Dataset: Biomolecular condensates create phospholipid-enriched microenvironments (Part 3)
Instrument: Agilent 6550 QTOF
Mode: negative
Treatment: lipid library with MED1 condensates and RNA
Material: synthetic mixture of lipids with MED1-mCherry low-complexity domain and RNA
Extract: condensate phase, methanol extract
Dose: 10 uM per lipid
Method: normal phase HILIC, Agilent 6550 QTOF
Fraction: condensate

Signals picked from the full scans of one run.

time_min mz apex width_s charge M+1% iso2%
10.38 262.069 3.2e4 4 - - -
10.40 315.044 3.2e4 8 - - -
10.40 333.039 2.8e4 5 - - -
10.45 145.540 3.0e4 9 - - -
10.66 583.174 3.3e4 4 - - -
10.94 554.346 2.7e4 17 - - -
10.99 322.877 3.8e4 16 - - -
11.01 242.904 3.5e4 19 - - -
11.01 318.884 3.5e4 18 - - -
11.01 564.794 2.1e4 13 - - -
11.03 174.953 3.9e4 66 - - -
11.03 264.907 2.7e4 17 - - -
11.03 382.843 2.2e4 7 - - -
11.03 324.873 1.8e4 5 - - -
11.03 300.875 1.7e4 4 - - -
11.04 182.938 1.9e4 12 - - -
11.04 190.965 1.9e4 13 - - -
11.06 96.976 3.4e4 63 - - -
11.06 424.854 2.4e4 16 - - -
11.08 141.067 3.7e4 9 - - -
11.08 244.954 2.1e4 12 - - -
11.08 260.914 2.0e4 13 - - -
11.09 185.057 3.2e4 8 - - -
11.09 156.998 3.1e4 57 - - -
11.11 226.944 1.6e4 11 - - -
11.13 181.941 2.0e4 15 - - -
11.14 310.174 1.6e4 10 - - -
11.16 484.822 1.8e4 11 - - -
11.18 482.825 3.1e4 22 - - -
11.18 283.918 2.6e4 22 - - -
11.18 480.830 2.4e4 18 - - -
11.18 188.975 1.7e4 12 - - -
11.19 238.912 4.1e4 30 - - -
11.21 344.882 3.1e4 26 - - -
11.21 285.914 2.4e4 19 - - -
11.21 99.009 2.0e4 19 - - -
11.22 289.272 2.5e4 7 - - -
11.24 175.073 2.8e4 7 - - -
11.24 185.082 2.0e4 22 - - -
11.26 239.129 1.9e4 21 - - -
